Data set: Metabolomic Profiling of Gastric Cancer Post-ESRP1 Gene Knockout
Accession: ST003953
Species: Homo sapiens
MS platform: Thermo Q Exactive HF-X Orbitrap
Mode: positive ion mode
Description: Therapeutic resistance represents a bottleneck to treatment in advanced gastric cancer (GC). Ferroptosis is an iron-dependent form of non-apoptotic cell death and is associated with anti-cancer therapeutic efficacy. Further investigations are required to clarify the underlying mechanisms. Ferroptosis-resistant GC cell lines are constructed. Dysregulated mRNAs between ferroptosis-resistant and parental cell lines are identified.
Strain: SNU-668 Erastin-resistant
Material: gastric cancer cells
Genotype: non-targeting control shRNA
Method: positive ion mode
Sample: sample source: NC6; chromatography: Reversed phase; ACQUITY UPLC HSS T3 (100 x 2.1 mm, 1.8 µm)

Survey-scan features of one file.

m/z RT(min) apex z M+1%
413.2076 2.89 2.6e6 2 31
437.2598 2.89 1.1e6 - -
130.0498 2.89 1.0e6 - -
343.1968 2.89 7.2e5 - -
269.0948 2.89 3.1e6 1 17
159.9690 2.89 9.6e5 - -
82.0142 2.90 6.4e6 - -
395.4065 2.90 1.9e6 - -
163.0448 2.90 7.3e5 - -
130.0167 2.91 3.7e6 - -
494.5080 2.91 2.9e6 - -
529.7892 2.92 4.7e6 2 59
94.5457 2.92 2.5e6 - -
114.0950 2.92 1.5e6 - -
114.0975 2.92 9.0e5 - -
362.1910 2.92 7.4e5 - -
494.0065 2.93 5.8e6 - -
395.6070 2.93 2.0e6 - -
202.0158 2.93 7.4e5 - -
658.3402 2.94 1.3e6 3 112
102.0916 2.95 1.1e7 - -
494.2575 2.95 5.7e6 - -
83.0860 2.95 4.9e6 - -
165.0606 2.95 9.5e5 - -
396.0084 2.95 8.1e5 - -
74.0338 2.95 7.5e5 - -
91.0577 2.96 3.8e6 - -
286.1753 2.96 1.7e6 - -
150.0265 2.96 1.3e6 - -
499.7491 2.96 7.4e5 - -
81.0703 2.96 2.8e6 - -
494.7588 2.96 1.6e6 - -
395.8077 2.97 1.2e6 - -
261.1439 2.97 1.1e6 - -
640.3642 2.97 7.7e5 1 47
73.5323 2.98 8.9e6 - -
114.0961 2.98 1.6e6 - -
470.7208 2.98 9.0e5 - -
114.1153 2.98 7.3e5 - -
344.1806 2.99 1.7e6 - -
114.0866 2.99 1.3e6 - -
136.0731 3.00 4.5e6 - -
86.0968 3.00 3.6e6 - -
114.0687 3.00 1.6e6 - -
669.3373 3.00 9.7e5 - -
223.0923 3.00 7.0e5 - -
102.0916 3.00 1.0e7 - -
103.1120 3.01 8.6e6 - -
159.1490 3.01 1.3e6 - -
200.0763 3.01 8.2e5 - -
540.2810 3.01 7.9e5 - -
97.0651 3.02 1.9e6 - -
326.2066 3.02 7.9e5 - -
202.0526 3.02 7.6e5 - -
462.2328 3.02 7.1e5 - -
461.9824 3.02 7.1e5 2 80
225.1311 3.03 8.0e5 - -
102.0916 3.03 8.8e6 - -
344.2268 3.03 1.4e6 - -
81.0703 3.04 3.0e6 - -
525.9133 3.04 1.2e6 3 59
336.2269 3.04 7.3e5 - -
135.0803 3.05 8.3e5 - -
73.5323 3.07 8.9e6 - -
356.2534 3.07 9.5e5 - -
113.0347 3.07 1.2e6 - -
102.0916 3.08 9.5e6 - -
103.1120 3.08 8.4e6 - -
682.3284 3.08 1.0e6 2 54
82.0142 3.09 6.7e6 - -
88.0761 3.09 6.2e6 - -
74.0326 3.09 1.6e6 - -
115.0948 3.10 8.2e6 - -
114.0735 3.11 1.0e7 1 5
288.1728 3.11 2.5e6 - -
358.1960 3.11 1.3e6 1 31
95.0442 3.11 4.5e6 - -
102.1280 3.12 1.0e7 - -
100.0246 3.12 9.2e6 - -
492.2965 3.12 9.8e5 - -
202.1284 3.14 7.5e5 - -
114.0735 3.14 9.2e6 - -
88.1125 3.14 3.8e6 - -
125.0379 3.14 1.5e6 - -
73.5323 3.15 1.0e7 - -
88.0761 3.15 5.7e6 - -
125.9862 3.15 2.2e6 - -
382.2226 3.15 1.0e6 - -
102.0919 3.16 7.6e6 - -
115.0948 3.17 6.0e6 - -
84.0671 3.17 1.8e6 - -
138.0490 3.17 1.2e6 - -
182.1034 3.17 8.2e5 - -
563.6079 3.18 9.6e5 3 147
139.0308 3.18 1.5e6 - -
353.2048 3.19 2.6e6 2 39
251.6648 3.19 2.1e6 2 34
156.0573 3.19 1.8e6 - -
190.0895 3.19 1.7e6 - -
107.0010 3.19 7.8e5 - -
100.0246 3.20 8.7e6 - -
82.0142 3.20 7.1e6 - -
84.0665 3.20 1.7e6 - -
388.2531 3.21 1.4e6 - -
552.2528 3.21 8.1e5 2 57
354.2377 3.21 1.9e6 - -
95.0442 3.23 5.6e6 - -
86.0968 3.23 3.5e6 - -
402.2280 3.23 1.7e6 2 51
549.2785 3.23 1.0e6 2 59
102.1280 3.24 1.1e7 - -
320.1233 3.24 3.0e6 1 20
102.0916 3.25 1.1e7 - -
103.1120 3.25 8.3e6 - -
252.1748 3.25 1.0e6 - -
450.7599 3.25 1.9e6 2 56
88.0761 3.26 6.5e6 - -
83.0860 3.26 4.8e6 - -
486.2544 3.26 1.0e6 - -
100.0246 3.27 9.4e6 - -
88.1125 3.27 4.5e6 - -
133.1048 3.27 1.1e6 - -
95.0494 3.27 1.0e6 - -
90.5262 3.28 3.7e6 - -
73.5323 3.29 1.2e7 - -
616.7733 3.29 1.0e6 2 60
114.0735 3.29 9.9e6 - -
74.0327 3.29 1.9e6 - -
85.1015 3.30 1.8e6 - -
532.2599 3.30 1.7e6 1 29
680.8034 3.30 9.6e5 2 72
503.9617 3.31 1.2e6 3 88
289.1612 3.32 1.1e6 - -
88.1124 3.33 4.4e6 1 10
745.3748 3.33 8.4e5 2 66
605.3083 3.33 7.3e5 2 74
433.2466 3.34 7.8e5 - -
303.0765 3.34 7.5e5 - -
73.5323 3.35 1.1e7 - -
88.0761 3.35 5.8e6 - -
84.0950 3.35 1.9e6 - -
360.2117 3.35 1.1e6 - -
114.0735 3.36 9.2e6 - -
84.0778 3.36 1.7e6 - -
102.1280 3.36 1.1e7 - -
102.0916 3.36 1.0e7 - -
73.5323 3.37 1.2e7 - -
384.1971 3.37 2.2e6 2 32
373.2125 3.37 2.2e6 2 33
256.4672 3.37 1.9e6 3 32
84.0957 3.37 1.9e6 - -
745.4175 3.37 1.6e6 1 36
432.2791 3.37 1.4e6 - -
190.0894 3.38 9.8e5 - -
88.0761 3.39 5.7e6 - -
84.0781 3.39 1.8e6 - -
86.0968 3.40 3.6e6 - -
84.0664 3.40 1.8e6 - -
245.1852 3.40 9.0e5 - -
95.0442 3.41 6.1e6 - -
74.0328 3.41 1.8e6 - -
261.1438 3.41 1.5e6 - -
162.5736 3.42 1.1e6 - -
82.0142 3.43 7.5e6 - -
123.0553 3.43 2.7e6 - -
104.0610 3.43 9.5e5 - -
114.0735 3.43 9.9e6 - -
280.0659 3.43 7.4e5 - -
194.0809 3.44 9.8e6 1 12
100.0246 3.44 9.1e6 - -
262.0554 3.44 1.5e6 - -
216.0628 3.45 9.7e5 - -
86.0604 3.45 8.8e5 - -
73.5323 3.46 1.2e7 - -
82.0142 3.46 7.5e6 - -
396.1756 3.46 2.2e6 1 19
378.1654 3.46 8.8e5 - -
230.0894 3.47 1.1e6 - -
102.0916 3.47 1.1e7 - -
74.0329 3.48 2.0e6 - -
118.0350 3.48 1.3e6 - -
88.1125 3.50 4.8e6 - -
83.0163 3.50 9.2e5 - -
209.1645 3.50 1.4e6 - -
527.6411 3.50 8.6e5 - -
346.1965 3.51 2.8e6 1 22
202.0859 3.51 1.0e6 - -
219.1125 3.51 9.4e5 - -
357.2850 3.51 8.6e5 - -
132.1018 3.52 9.6e6 - -
88.0761 3.52 6.5e6 - -
398.2045 3.52 3.5e6 1 34
125.9862 3.52 2.3e6 - -
85.1016 3.52 2.3e6 - -
81.5210 3.52 2.1e6 - -
425.2235 3.52 1.8e6 - -
408.2334 3.52 1.5e6 1 33
187.1075 3.52 9.8e5 - -
114.0735 3.53 1.0e7 1 6
385.3163 3.53 8.3e6 1 22
